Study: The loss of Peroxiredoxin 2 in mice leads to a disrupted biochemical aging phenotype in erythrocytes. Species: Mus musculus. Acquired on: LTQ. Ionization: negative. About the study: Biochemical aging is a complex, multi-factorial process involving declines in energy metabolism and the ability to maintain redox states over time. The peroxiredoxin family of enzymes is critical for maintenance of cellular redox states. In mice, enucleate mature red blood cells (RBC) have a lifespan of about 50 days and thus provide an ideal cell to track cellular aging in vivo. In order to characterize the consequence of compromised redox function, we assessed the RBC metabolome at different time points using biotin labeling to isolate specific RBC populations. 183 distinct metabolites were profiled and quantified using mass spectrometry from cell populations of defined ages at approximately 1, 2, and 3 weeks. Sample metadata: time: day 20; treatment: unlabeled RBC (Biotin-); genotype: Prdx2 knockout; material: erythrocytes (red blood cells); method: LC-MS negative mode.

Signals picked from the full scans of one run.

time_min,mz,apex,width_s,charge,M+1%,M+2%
4.94,719.1,1.3e3,2,-,-,-
4.94,352.0,1.2e3,11,-,-,-
4.94,674.2,1.2e3,2,-,-,-
4.94,546.5,1.1e3,9,-,-,-
4.94,371.7,1.1e3,2,-,-,-
4.94,266.3,5.9e3,2,-,-,-
4.94,480.2,5.5e3,4,-,-,-
4.94,378.9,5.1e3,2,-,-,-
4.94,303.1,5.0e3,2,-,-,-
4.94,287.3,4.7e3,2,-,-,-
4.94,242.5,3.9e3,3,-,-,-
4.94,233.1,3.5e3,3,-,-,-
4.94,339.4,3.5e3,2,-,-,-
4.94,707.3,3.0e3,3,-,-,-
4.94,265.5,3.0e3,3,-,-,-
4.94,462.3,2.7e3,2,-,-,-
4.94,335.8,2.3e3,3,-,-,-
4.94,442.2,2.2e3,3,-,-,-
4.94,824.6,2.2e3,3,-,-,-
4.94,374.1,1.9e3,4,-,-,-
4.94,604.4,1.8e3,2,-,-,-
4.94,491.0,1.7e3,2,-,-,-
4.94,439.5,1.6e3,2,-,-,-
4.94,762.4,1.6e3,3,-,-,-
4.94,221.2,1.6e3,10,-,-,-
4.94,466.6,1.4e3,3,-,-,-
4.94,817.6,1.3e3,3,-,-,-
4.94,432.6,1.3e3,3,-,-,-
4.94,341.2,1.3e3,2,-,-,-
4.94,505.1,1.2e3,4,-,-,-
4.94,618.9,1.2e3,2,-,-,-
4.94,650.8,1.1e3,1,-,-,-
4.94,409.8,1.1e3,8,-,-,-
4.94,552.2,9.7e2,8,-,-,-
4.95,376.3,5.0e3,3,-,-,-
4.95,606.6,1.9e3,2,-,-,-
4.95,222.1,1.7e3,2,-,-,-
4.95,350.4,1.1e3,3,-,-,-
4.95,444.4,1.0e3,3,-,-,-
4.96,357.6,1.9e3,8,-,-,-
4.96,517.5,1.4e3,3,-,-,-
4.96,306.4,1.1e3,3,-,-,-
4.97,312.2,5.8e3,2,-,-,-
4.97,285.3,4.1e3,3,-,-,-
4.97,360.3,3.9e3,3,-,-,-
4.97,268.5,2.8e3,2,-,-,-
4.97,464.9,2.8e3,2,-,-,-
4.97,358.5,2.8e3,2,-,-,-
4.97,409.3,2.2e3,3,-,-,-
4.97,822.3,2.2e3,2,-,-,-
4.97,140.2,1.9e3,6,-,-,-
4.97,431.3,1.8e3,3,-,-,-
4.97,291.0,1.6e3,7,-,-,-
4.97,247.4,1.6e3,3,-,-,-
4.97,558.1,1.5e3,3,-,-,-
4.97,520.6,1.4e3,3,-,-,-
4.97,666.2,1.4e3,4,-,-,-
4.97,311.0,1.0e4,3,-,-,-
4.97,480.0,3.2e3,3,-,-,-
4.97,556.0,3.2e3,3,1,53,-
4.97,436.3,1.9e3,3,-,-,-
4.97,308.6,1.5e3,3,-,-,-
4.97,335.3,1.4e3,5,-,-,-
4.97,433.5,1.2e3,5,-,-,-
4.97,584.3,1.1e3,1,-,-,-
4.98,357.2,1.9e3,5,-,-,-
4.98,481.1,1.8e3,4,-,-,-
4.98,459.0,1.5e3,5,-,-,-
4.98,630.5,1.2e3,5,-,-,-
4.98,820.1,1.1e3,2,-,-,-
4.98,469.3,1.1e3,2,-,-,-
4.98,692.2,9.8e2,3,-,-,-
4.99,478.4,1.6e3,2,-,-,-
4.99,394.1,1.3e3,3,-,-,-
4.99,708.1,1.3e3,4,-,-,-
4.99,549.9,1.2e3,6,-,-,-
4.99,607.0,1.2e3,2,1,63,-
4.99,361.1,1.1e3,5,-,-,-
4.99,251.1,4.8e3,3,-,-,-
4.99,456.3,3.8e3,4,1,30,-
4.99,395.0,1.8e3,2,-,-,-
4.99,396.8,1.5e3,3,-,-,-
4.99,536.0,1.3e3,4,-,-,-
4.99,457.6,1.2e3,3,-,-,-
4.99,512.6,1.1e3,4,-,-,-
4.99,438.4,1.1e3,6,-,-,-
4.99,632.4,1.0e3,4,-,-,-
4.99,825.3,1.0e3,3,-,-,-
4.99,590.3,1.0e3,2,-,-,-
4.99,561.5,9.9e2,1,-,-,-
5.00,250.2,1.3e4,2,-,-,-
5.00,526.2,3.5e3,2,1,43,-
5.00,362.6,2.1e3,4,-,-,-
5.01,449.2,5.2e3,3,1,36,17
5.01,399.2,4.4e3,4,-,-,-
5.01,653.0,3.1e3,1,1,30,-
5.01,631.0,2.7e3,1,-,-,-
5.01,309.1,1.8e3,4,-,-,-
5.01,659.1,1.4e3,2,-,-,-
5.01,424.7,1.0e3,5,-,-,-
